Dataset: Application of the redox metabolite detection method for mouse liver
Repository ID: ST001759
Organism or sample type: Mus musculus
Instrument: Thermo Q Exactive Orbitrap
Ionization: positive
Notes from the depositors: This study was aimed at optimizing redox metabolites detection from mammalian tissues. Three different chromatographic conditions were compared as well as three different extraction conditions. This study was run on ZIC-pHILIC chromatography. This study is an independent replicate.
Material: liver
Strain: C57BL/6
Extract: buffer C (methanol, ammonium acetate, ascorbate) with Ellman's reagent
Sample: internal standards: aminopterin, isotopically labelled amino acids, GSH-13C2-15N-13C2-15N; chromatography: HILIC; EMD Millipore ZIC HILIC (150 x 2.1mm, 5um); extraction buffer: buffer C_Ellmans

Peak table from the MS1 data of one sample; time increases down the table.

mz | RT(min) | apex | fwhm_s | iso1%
92.733 | 1.90 | 2.6e5 | 13 | -
90.064 | 1.90 | 2.5e5 | 16 | -
807.649 | 1.90 | 2.4e5 | 18 | -
81.393 | 1.90 | 2.3e5 | 18 | -
89.619 | 1.90 | 2.3e5 | 9 | -
87.509 | 1.90 | 2.2e5 | 22 | -
87.511 | 1.90 | 2.2e5 | 24 | -
774.562 | 1.90 | 2.1e5 | 13 | -
87.174 | 1.90 | 1.9e5 | 16 | -
800.613 | 1.90 | 1.8e5 | 24 | -
92.731 | 1.90 | 1.6e5 | 22 | -
89.394 | 1.90 | 1.4e5 | 16 | -
89.952 | 1.90 | 1.3e5 | 19 | -
84.730 | 1.90 | 1.3e5 | 19 | -
84.732 | 1.90 | 1.2e5 | 21 | -
312.362 | 1.90 | 1.2e5 | 15 | -
824.614 | 1.90 | 1.2e5 | 9 | -
81.506 | 1.90 | 1.0e5 | 16 | -
89.504 | 1.90 | 9.7e4 | 12 | -
189.892 | 1.90 | 8.9e4 | 10 | -
838.623 | 1.92 | 2.9e5 | 16 | -
701.559 | 1.92 | 2.5e5 | 15 | -
442.037 | 1.92 | 2.4e5 | 10 | -
81.394 | 1.92 | 2.4e5 | 18 | -
731.606 | 1.92 | 2.1e5 | 31 | -
81.504 | 1.92 | 1.0e5 | 16 | -
317.210 | 1.95 | 3.5e5 | 12 | -
235.169 | 1.95 | 3.0e5 | 10 | -
650.437 | 1.95 | 2.7e5 | 13 | 48
706.537 | 1.95 | 2.6e5 | 19 | -
795.606 | 1.95 | 2.4e5 | 15 | 46
470.068 | 1.95 | 1.5e5 | 10 | -
772.547 | 1.95 | 1.5e5 | 10 | -
472.340 | 1.95 | 1.3e5 | 7 | -
622.305 | 1.95 | 1.2e5 | 10 | -
468.389 | 1.95 | 1.2e5 | 25 | -
526.430 | 1.95 | 1.2e5 | 7 | -
313.143 | 1.95 | 1.1e5 | 9 | -
78.174 | 1.95 | 9.8e4 | 12 | -
304.175 | 1.97 | 3.5e5 | 10 | -
339.252 | 1.97 | 2.9e5 | 9 | -
369.351 | 1.97 | 2.5e5 | 15 | -
570.282 | 1.97 | 2.0e5 | 12 | -
603.292 | 1.97 | 1.8e5 | 9 | -
332.206 | 1.97 | 1.4e5 | 9 | -
192.138 | 1.97 | 1.3e5 | 9 | -
78.173 | 1.97 | 9.8e4 | 12 | -
81.617 | 1.97 | 8.2e4 | 13 | -
456.404 | 2.00 | 2.7e5 | 15 | -
312.229 | 2.00 | 2.3e5 | 10 | -
689.557 | 2.00 | 1.8e5 | 12 | -
746.603 | 2.00 | 1.8e5 | 30 | -
418.316 | 2.00 | 1.7e5 | 10 | -
438.378 | 2.00 | 1.6e5 | 19 | -
402.321 | 2.00 | 1.3e5 | 6 | -
704.522 | 2.00 | 1.2e5 | 12 | -
416.373 | 2.00 | 1.0e5 | 10 | -
378.263 | 2.00 | 8.8e4 | 7 | -
550.387 | 2.02 | 3.7e5 | 19 | 47
452.372 | 2.02 | 3.2e5 | 16 | -
125.000 | 2.02 | 2.8e5 | 21 | -
526.313 | 2.02 | 2.2e5 | 13 | -
269.226 | 2.02 | 1.6e5 | 21 | -
337.273 | 2.02 | 1.4e5 | 9 | -
263.164 | 2.02 | 1.4e5 | 9 | -
341.304 | 2.02 | 1.2e5 | 10 | -
706.591 | 2.02 | 1.0e5 | 12 | -
548.370 | 2.05 | 2.5e5 | 15 | -
236.222 | 2.05 | 1.1e5 | 9 | -
172.170 | 2.05 | 9.5e4 | 9 | -
152.128 | 2.05 | 9.1e4 | 16 | -
538.386 | 2.07 | 3.4e5 | 19 | -
813.681 | 2.07 | 2.4e5 | 36 | 41
84.507 | 2.07 | 2.3e5 | 34 | -
573.302 | 2.07 | 1.5e5 | 13 | -
306.206 | 2.10 | 3.0e5 | 9 | -
452.277 | 2.10 | 2.9e5 | 12 | -
555.292 | 2.10 | 2.6e5 | 9 | -
113.060 | 2.12 | 3.4e5 | 19 | -
254.075 | 2.12 | 2.7e5 | 12 | -
124.084 | 2.12 | 1.4e5 | 13 | -
482.360 | 2.15 | 3.5e5 | 12 | -
236.084 | 2.15 | 2.0e5 | 22 | -
788.668 | 2.15 | 1.4e5 | 37 | -
251.121 | 2.17 | 3.1e5 | 15 | -
508.339 | 2.17 | 2.7e5 | 12 | -
139.123 | 2.17 | 1.6e5 | 28 | -
444.368 | 2.17 | 1.4e5 | 12 | -
462.146 | 2.17 | 1.4e5 | 18 | -
228.196 | 2.19 | 2.8e5 | 28 | -
152.026 | 2.19 | 2.6e5 | 13 | -
240.196 | 2.19 | 2.5e5 | 10 | -
595.349 | 2.19 | 2.4e5 | 7 | -
442.352 | 2.19 | 2.1e5 | 16 | -
785.648 | 2.19 | 1.6e5 | 18 | -
496.276 | 2.19 | 1.6e5 | 9 | -
182.063 | 2.22 | 2.8e5 | 15 | -
787.664 | 2.22 | 2.5e5 | 36 | -
468.308 | 2.22 | 2.3e5 | 21 | -
128.062 | 2.24 | 2.9e5 | 15 | -
209.062 | 2.24 | 2.7e5 | 9 | -
168.039 | 2.24 | 2.4e5 | 16 | -
238.064 | 2.24 | 2.3e5 | 16 | -
116.053 | 2.24 | 2.0e5 | 34 | -
399.330 | 2.24 | 1.6e5 | 12 | -
191.043 | 2.27 | 2.3e5 | 10 | -
116.062 | 2.27 | 2.2e5 | 16 | -
534.296 | 2.27 | 2.2e5 | 22 | -
141.010 | 2.27 | 2.2e5 | 16 | -
282.279 | 2.27 | 2.1e5 | 19 | -
129.070 | 2.27 | 1.9e5 | 16 | -
167.007 | 2.27 | 1.6e5 | 12 | -
786.653 | 2.27 | 1.4e5 | 10 | -
165.028 | 2.29 | 2.5e5 | 18 | -
138.994 | 2.29 | 1.9e5 | 19 | -
620.436 | 2.29 | 1.3e5 | 24 | -
102.091 | 2.29 | 1.2e5 | 34 | -
227.078 | 2.32 | 2.7e5 | 10 | -
739.375 | 2.32 | 2.3e5 | 6 | -
538.281 | 2.32 | 2.3e5 | 12 | -
388.254 | 2.32 | 1.9e5 | 7 | -
610.183 | 2.32 | 1.8e5 | 7 | -
449.366 | 2.32 | 1.6e5 | 85 | -
251.185 | 2.32 | 1.5e5 | 336 | -
561.356 | 2.34 | 3.6e5 | 13 | -
413.147 | 2.34 | 2.4e5 | 7 | -
344.228 | 2.34 | 1.7e5 | 9 | -
532.384 | 2.34 | 1.7e5 | 12 | -
767.539 | 2.34 | 1.7e5 | 12 | -
153.070 | 2.34 | 1.5e5 | 12 | -
424.363 | 2.34 | 1.3e5 | 9 | -
237.196 | 2.37 | 3.2e5 | 111 | -
245.185 | 2.37 | 3.0e5 | 7 | -
164.074 | 2.37 | 2.7e5 | 7 | -
253.091 | 2.37 | 2.7e5 | 9 | -
156.138 | 2.37 | 2.4e5 | 10 | -
83.060 | 2.37 | 2.0e5 | 7 | -
903.818 | 2.37 | 1.6e5 | 16 | -
152.128 | 2.37 | 1.6e5 | 9 | -
717.524 | 2.37 | 1.5e5 | 13 | -
172.133 | 2.37 | 1.3e5 | 13 | -
814.686 | 2.37 | 9.8e4 | 24 | -
316.248 | 2.39 | 2.2e5 | 6 | -
89.060 | 2.39 | 2.1e5 | 15 | -
117.091 | 2.39 | 1.4e5 | 15 | -
193.144 | 2.39 | 1.0e5 | 12 | -
364.342 | 2.39 | 7.3e4 | 9 | -
300.201 | 2.42 | 2.2e5 | 10 | -
174.112 | 2.42 | 2.1e5 | 4 | -
814.626 | 2.42 | 1.6e5 | 16 | -
297.058 | 2.42 | 1.3e5 | 16 | -
322.295 | 2.42 | 1.0e5 | 64 | -
438.092 | 2.44 | 2.8e5 | 6 | -
347.221 | 2.44 | 2.3e5 | 19 | -
237.097 | 2.44 | 2.0e5 | 7 | -
839.661 | 2.44 | 1.9e5 | 6 | -
226.144 | 2.44 | 1.9e5 | 6 | -
839.260 | 2.44 | 1.6e5 | 6 | -
349.237 | 2.44 | 1.6e5 | 9 | -
409.183 | 2.44 | 1.6e5 | 214 | -
482.405 | 2.44 | 1.1e5 | 128 | -
270.089 | 2.44 | 9.6e4 | 10 | -
446.399 | 2.44 | 7.8e4 | 13 | -
839.460 | 2.47 | 2.6e5 | 7 | -
196.097 | 2.47 | 1.6e5 | 7 | -
208.097 | 2.47 | 1.4e5 | 7 | -
386.136 | 2.47 | 1.1e5 | 18 | -
340.357 | 2.47 | 1.1e5 | 18 | -
272.258 | 2.47 | 8.9e4 | 19 | -
839.862 | 2.47 | 8.5e4 | 12 | -
200.184 | 2.47 | 7.6e4 | 46 | -
240.073 | 2.49 | 1.8e5 | 15 | -
295.120 | 2.49 | 1.6e5 | 15 | -
120.081 | 2.49 | 7.9e4 | 19 | -
796.523 | 2.52 | 1.4e5 | 43 | -
418.144 | 2.52 | 1.4e5 | 9 | -
179.043 | 2.52 | 1.2e5 | 13 | -
372.066 | 2.52 | 8.6e4 | 61 | -
142.078 | 2.52 | 7.0e4 | 9 | -
177.046 | 2.54 | 3.4e5 | 16 | -
254.058 | 2.54 | 3.3e5 | 22 | -
128.107 | 2.54 | 1.7e5 | 19 | -
327.381 | 2.57 | 2.3e5 | 31 | -
219.095 | 2.57 | 2.1e5 | 13 | -
197.054 | 2.57 | 1.8e5 | 18 | -
211.180 | 2.57 | 1.6e5 | 45 | -
504.210 | 2.57 | 1.2e5 | 9 | -
221.021 | 2.57 | 9.2e4 | 18 | -
354.285 | 2.57 | 6.3e4 | 25 | -
790.618 | 2.57 | 5.4e4 | 7 | -
90.066 | 2.57 | 5.4e4 | 13 | -
256.055 | 2.59 | 1.1e5 | 19 | -
209.154 | 2.59 | 8.1e4 | 60 | -
212.149 | 2.62 | 9.2e4 | 12 | -
142.123 | 2.62 | 5.1e4 | 16 | -
254.075 | 2.64 | 1.6e5 | 18 | -
258.070 | 2.64 | 7.1e4 | 36 | -
123.040 | 2.64 | 6.0e4 | 6 | -
117.139 | 2.64 | 5.4e4 | 29 | -
163.087 | 2.67 | 1.9e5 | 12 | -
221.198 | 2.67 | 1.1e5 | 19 | -
272.104 | 2.67 | 1.1e5 | 22 | -
874.784 | 2.67 | 9.7e4 | 89 | 74
171.100 | 2.67 | 9.2e4 | 34 | -
167.082 | 2.67 | 8.9e4 | 7 | -
796.736 | 2.67 | 7.3e4 | 63 | -
798.538 | 2.67 | 7.2e4 | 33 | -
97.991 | 2.67 | 6.3e4 | 36 | -
901.802 | 2.67 | 5.3e4 | 33 | -
181.026 | 2.69 | 2.0e5 | 10 | -
221.096 | 2.69 | 1.9e5 | 15 | -
416.373 | 2.69 | 1.3e5 | 69 | -
182.190 | 2.69 | 6.7e4 | 27 | -
449.293 | 2.69 | 4.8e4 | 7 | -
684.612 | 2.72 | 7.9e4 | 63 | -
538.163 | 2.72 | 6.3e4 | 33 | -
342.373 | 2.72 | 4.7e4 | 17 | -
255.065 | 2.74 | 3.1e5 | 15 | -
223.033 | 2.74 | 6.0e4 | 18 | -
195.039 | 2.74 | 5.5e4 | 12 | -
115.112 | 2.74 | 4.1e4 | 30 | -
193.042 | 2.77 | 1.5e5 | 18 | -
312.326 | 2.77 | 1.3e5 | 26 | -
207.159 | 2.77 | 1.0e5 | 80 | -
217.154 | 2.77 | 8.8e4 | 24 | -
442.295 | 2.77 | 8.0e4 | 23 | -
823.757 | 2.77 | 6.1e4 | 61 | -
611.184 | 2.77 | 4.8e4 | 17 | -
221.036 | 2.79 | 1.8e5 | 19 | -
850.783 | 2.79 | 1.3e5 | 79 | -
369.351 | 2.79 | 5.9e4 | 24 | -
256.073 | 2.82 | 1.9e5 | 31 | -
905.834 | 2.82 | 1.1e5 | 66 | -
334.338 | 2.82 | 7.1e4 | 54 | -
808.737 | 2.82 | 6.7e4 | 83 | -
179.107 | 2.82 | 6.0e4 | 189 | -
215.158 | 2.82 | 4.7e4 | 11 | -
452.108 | 2.82 | 3.7e4 | 15 | -
402.131 | 2.84 | 3.2e5 | 23 | 22
271.318 | 2.84 | 1.5e5 | 31 | -
217.057 | 2.84 | 1.4e5 | 14 | -
289.273 | 2.84 | 6.6e4 | 27 | -
174.051 | 2.84 | 4.8e4 | 6 | -
232.169 | 2.84 | 3.9e4 | 12 | -
370.432 | 2.84 | 3.5e4 | 11 | -
269.095 | 2.87 | 1.9e5 | 21 | -
196.154 | 2.87 | 1.4e5 | 14 | -
170.045 | 2.87 | 1.3e5 | 20 | -
133.086 | 2.87 | 6.4e4 | 9 | -
488.300 | 2.87 | 5.8e4 | 54 | -
251.102 | 2.87 | 5.6e4 | 12 | -
74.060 | 2.89 | 5.5e4 | 23 | -
130.086 | 2.92 | 3.2e5 | 15 | -
346.310 | 2.92 | 8.8e4 | 46 | -
188.055 | 2.92 | 7.9e4 | 18 | -
427.117 | 2.92 | 7.5e4 | 20 | -
397.152 | 2.92 | 5.3e4 | 17 | -
339.264 | 2.94 | 1.0e5 | 67 | -
295.165 | 2.94 | 1.0e5 | 32 | -
234.077 | 2.94 | 7.8e4 | 73 | -
825.771 | 2.94 | 5.1e4 | 14 | -
837.771 | 2.94 | 4.6e4 | 17 | -
902.816 | 2.97 | 2.6e5 | 77 | -
878.814 | 2.97 | 1.2e5 | 64 | -
931.851 | 2.97 | 1.1e5 | 66 | -
613.281 | 2.97 | 6.7e4 | 42 | -
192.069 | 2.97 | 5.8e4 | 14 | -
708.488 | 2.97 | 4.6e4 | 6 | -
432.122 | 2.99 | 2.8e5 | 33 | -
904.830 | 2.99 | 1.9e5 | 66 | -
298.096 | 2.99 | 1.5e5 | 15 | -
900.800 | 2.99 | 7.4e4 | 82 | -
435.300 | 2.99 | 6.6e4 | 23 | -
928.831 | 2.99 | 5.9e4 | 32 | -
834.753 | 2.99 | 5.1e4 | 21 | -
308.952 | 2.99 | 4.8e4 | 14 | -
206.067 | 2.99 | 4.3e4 | 12 | -
144.102 | 3.02 | 7.2e4 | 23 | -
275.106 | 3.02 | 5.3e4 | 15 | -
132.102 | 3.02 | 4.7e4 | 45 | -
137.107 | 3.02 | 4.5e4 | 11 | -
355.116 | 3.02 | 3.4e4 | 11 | -
431.384 | 3.04 | 9.6e4 | 69 | -
190.050 | 3.04 | 7.9e4 | 17 | -
417.021 | 3.04 | 7.0e4 | 15 | -
436.160 | 3.04 | 6.8e4 | 20 | -
510.311 | 3.04 | 5.2e4 | 14 | -
284.295 | 3.04 | 4.8e4 | 21 | -
253.083 | 3.04 | 4.5e4 | 15 | -
304.212 | 3.07 | 2.2e5 | 24 | 23
417.040 | 3.07 | 1.2e5 | 27 | -
235.913 | 3.07 | 8.8e4 | 7 | -
149.013 | 3.07 | 8.4e4 | 30 | -
292.165 | 3.07 | 7.8e4 | 16 | -
233.915 | 3.07 | 6.7e4 | 13 | -
258.170 | 3.07 | 6.3e4 | 18 | -
493.408 | 3.07 | 6.2e4 | 59 | -
137.071 | 3.07 | 6.1e4 | 16 | -
852.797 | 3.07 | 5.9e4 | 36 | -
330.227 | 3.07 | 5.9e4 | 25 | -
580.322 | 3.07 | 5.4e4 | 60 | -
929.834 | 3.07 | 4.4e4 | 21 | -
588.446 | 3.07 | 4.1e4 | 12 | -
159.149 | 3.07 | 4.0e4 | 14 | -
422.384 | 3.07 | 3.5e4 | 9 | -
155.081 | 3.09 | 2.7e5 | 18 | -
415.042 | 3.09 | 1.6e5 | 25 | -
358.980 | 3.09 | 1.2e5 | 21 | -
849.771 | 3.09 | 6.2e4 | 33 | -
360.977 | 3.09 | 5.7e4 | 24 | -
234.185 | 3.09 | 5.4e4 | 20 | -
414.141 | 3.09 | 4.3e4 | 13 | -
200.165 | 3.09 | 3.9e4 | 12 | -
252.123 | 3.09 | 3.7e4 | 21 | -
460.269 | 3.12 | 9.6e4 | 91 | -
656.582 | 3.12 | 9.0e4 | 79 | 58
284.934 | 3.12 | 8.0e4 | 49 | -
123.040 | 3.12 | 7.7e4 | 24 | -
932.858 | 3.12 | 7.5e4 | 61 | -
864.799 | 3.12 | 7.3e4 | 60 | -
128.953 | 3.12 | 7.1e4 | 51 | -
388.393 | 3.12 | 7.0e4 | 85 | -
117.102 | 3.12 | 5.6e4 | 64 | -
309.227 | 3.12 | 4.9e4 | 22 | -
473.103 | 3.12 | 4.4e4 | 10 | -
250.051 | 3.12 | 4.0e4 | 18 | -
572.488 | 3.14 | 3.2e5 | 79 | 46
407.269 | 3.14 | 2.4e5 | 67 | -
123.066 | 3.14 | 1.5e5 | 15 | -
247.107 | 3.14 | 1.3e5 | 16 | -
103.956 | 3.14 | 6.8e4 | 34 | -
514.931 | 3.14 | 6.7e4 | 18 | -
570.457 | 3.14 | 6.4e4 | 166 | -
201.087 | 3.14 | 5.1e4 | 16 | -
123.063 | 3.17 | 2.8e5 | 12 | -
253.191 | 3.17 | 1.7e5 | 18 | -
123.046 | 3.17 | 1.7e5 | 7 | -
350.326 | 3.17 | 1.1e5 | 86 | -
848.768 | 3.17 | 1.1e5 | 75 | -
123.044 | 3.17 | 9.5e4 | 15 | -
824.767 | 3.17 | 8.3e4 | 67 | -
851.787 | 3.17 | 8.0e4 | 61 | -
682.596 | 3.17 | 6.0e4 | 15 | -
268.104 | 3.17 | 5.2e4 | 15 | -
795.725 | 3.17 | 5.0e4 | 25 | -
477.398 | 3.17 | 4.7e4 | 20 | -
370.431 | 3.17 | 4.0e4 | 10 | -
171.186 | 3.17 | 3.5e4 | 7 | -
438.378 | 3.19 | 1.2e5 | 219 | -
305.160 | 3.19 | 8.4e4 | 18 | -
836.767 | 3.19 | 8.3e4 | 69 | -
242.284 | 3.19 | 6.9e4 | 28 | -
422.338 | 3.19 | 6.4e4 | 28 | -
142.123 | 3.19 | 6.3e4 | 48 | -
170.118 | 3.19 | 6.0e4 | 12 | -
400.254 | 3.19 | 5.5e4 | 169 | -
452.394 | 3.19 | 5.2e4 | 30 | -
708.487 | 3.19 | 5.0e4 | 46 | -
533.387 | 3.19 | 4.9e4 | 30 | -
167.107 | 3.19 | 4.9e4 | 81 | -
289.273 | 3.19 | 4.6e4 | 19 | -
153.091 | 3.19 | 4.6e4 | 18 | -
520.436 | 3.19 | 4.5e4 | 41 | -
354.285 | 3.19 | 4.2e4 | 12 | -
268.960 | 3.22 | 2.6e5 | 37 | -
79.041 | 3.22 | 2.5e5 | 13 | -
930.848 | 3.22 | 1.9e5 | 66 | -
177.066 | 3.22 | 7.8e4 | 13 | -
78.034 | 3.22 | 7.5e4 | 13 | -
512.416 | 3.22 | 6.6e4 | 61 | -
164.082 | 3.22 | 6.2e4 | 9 | -
433.126 | 3.22 | 6.1e4 | 24 | -
284.331 | 3.22 | 4.5e4 | 121 | -
90.091 | 3.22 | 4.2e4 | 46 | -
80.049 | 3.24 | 2.1e5 | 12 | -
314.341 | 3.24 | 1.0e5 | 34 | -
454.066 | 3.24 | 9.5e4 | 18 | -
538.163 | 3.24 | 9.0e4 | 15 | -
328.011 | 3.24 | 8.9e4 | 64 | -
119.060 | 3.24 | 8.5e4 | 13 | -
794.721 | 3.24 | 7.2e4 | 64 | -
879.818 | 3.24 | 6.8e4 | 73 | -
862.783 | 3.24 | 6.8e4 | 60 | -
120.066 | 3.24 | 5.9e4 | 16 | -
421.321 | 3.24 | 5.6e4 | 39 | -
456.063 | 3.24 | 5.5e4 | 12 | -
471.105 | 3.24 | 5.2e4 | 172 | -
155.107 | 3.24 | 5.1e4 | 31 | -
448.349 | 3.24 | 4.6e4 | 21 | -
109.101 | 3.24 | 3.4e4 | 12 | -
378.357 | 3.24 | 3.3e4 | 22 | -
170.092 | 3.27 | 2.8e5 | 15 | -
464.373 | 3.27 | 2.6e5 | 64 | -
136.039 | 3.27 | 2.5e5 | 12 | -
203.139 | 3.27 | 2.3e5 | 22 | -
600.520 | 3.27 | 1.4e5 | 39 | -
161.092 | 3.27 | 1.4e5 | 18 | -
244.154 | 3.27 | 1.3e5 | 22 | -
178.123 | 3.27 | 1.2e5 | 73 | -
154.097 | 3.27 | 1.1e5 | 15 | -
